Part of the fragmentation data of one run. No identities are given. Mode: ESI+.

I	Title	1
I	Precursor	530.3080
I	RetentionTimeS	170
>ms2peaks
[120.082:38]
[127.087:130]
[155.083:230]
[183.150:25]
[217.137:34]
[229.157:1000]
[230.158:69]
[245.128:42]
[284.141:54]
[302.150:34]
END

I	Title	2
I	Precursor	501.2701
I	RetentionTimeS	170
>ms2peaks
[70.066:224]
[155.081:281]
[183.152:297]
[213.092:243]
[229.100:307]
[230.116:1000]
[245.128:189]
[252.140:265]
[261.129:229]
[365.217:223]
END

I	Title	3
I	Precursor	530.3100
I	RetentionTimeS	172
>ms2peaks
[120.082:31]
[127.088:125]
[155.084:270]
[183.151:35]
[229.158:1000]
[230.161:83]
[274.157:31]
[284.141:52]
[302.151:39]
[376.227:31]
END

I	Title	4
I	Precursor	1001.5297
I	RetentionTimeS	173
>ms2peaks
[183.149:209]
[230.116:612]
[231.122:215]
[252.137:268]
[261.127:329]
[337.225:1000]
[365.223:541]
[594.327:568]
[595.326:271]
[1001.519:253]
END

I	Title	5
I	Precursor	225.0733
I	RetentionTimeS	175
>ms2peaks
[95.059:87]
[153.043:221]
[171.062:75]
[178.046:73]
[179.064:1000]
[180.067:492]
[181.082:98]
[207.053:316]
[208.059:92]
[223.138:92]
END

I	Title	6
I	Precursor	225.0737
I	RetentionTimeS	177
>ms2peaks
[110.050:63]
[120.049:53]
[153.054:121]
[178.028:194]
[179.060:1000]
[180.059:136]
[181.071:101]
[207.057:488]
[208.066:99]
[225.072:178]
END

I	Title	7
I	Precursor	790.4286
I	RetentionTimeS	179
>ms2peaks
[155.086:137]
[229.155:384]
[230.154:107]
[233.134:122]
[245.132:107]
[261.127:200]
[286.176:238]
[383.231:1000]
[384.234:127]
[530.291:161]
END

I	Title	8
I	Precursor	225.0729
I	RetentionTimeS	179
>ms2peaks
[152.046:133]
[154.046:61]
[178.040:61]
[179.062:1000]
[180.064:113]
[195.115:52]
[197.081:53]
[198.073:53]
[207.059:392]
[208.072:52]
END

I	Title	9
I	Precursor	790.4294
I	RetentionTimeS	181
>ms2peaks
[136.077:113]
[155.081:154]
[229.155:399]
[230.159:219]
[245.129:122]
[261.126:282]
[286.178:208]
[383.230:1000]
[384.237:238]
[530.296:177]
END

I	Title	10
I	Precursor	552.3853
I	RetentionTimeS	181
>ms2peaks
[86.094:86]
[183.151:461]
[211.148:703]
[212.149:145]
[229.157:1000]
[230.157:124]
[231.155:100]
[324.235:92]
[342.247:78]
[396.423:77]
END

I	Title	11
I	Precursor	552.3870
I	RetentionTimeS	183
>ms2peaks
[70.066:55]
[86.101:50]
[183.152:354]
[184.153:59]
[211.146:540]
[212.154:66]
[229.156:1000]
[230.161:84]
[324.236:51]
[421.272:46]
END

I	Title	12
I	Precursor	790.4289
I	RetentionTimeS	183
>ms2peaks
[120.083:130]
[136.079:91]
[229.155:576]
[233.130:200]
[261.124:276]
[286.176:219]
[383.228:1000]
[384.234:254]
[408.199:124]
[530.304:154]
END

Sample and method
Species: Pseudomonas aeruginosa
Mass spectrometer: microTOF LC
Study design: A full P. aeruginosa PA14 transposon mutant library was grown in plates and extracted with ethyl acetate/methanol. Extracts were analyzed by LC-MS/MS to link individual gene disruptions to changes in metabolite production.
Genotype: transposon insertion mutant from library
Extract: ethyl acetate/methanol
Strain: PA14
Study: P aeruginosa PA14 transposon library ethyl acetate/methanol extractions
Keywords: proteomics
Repository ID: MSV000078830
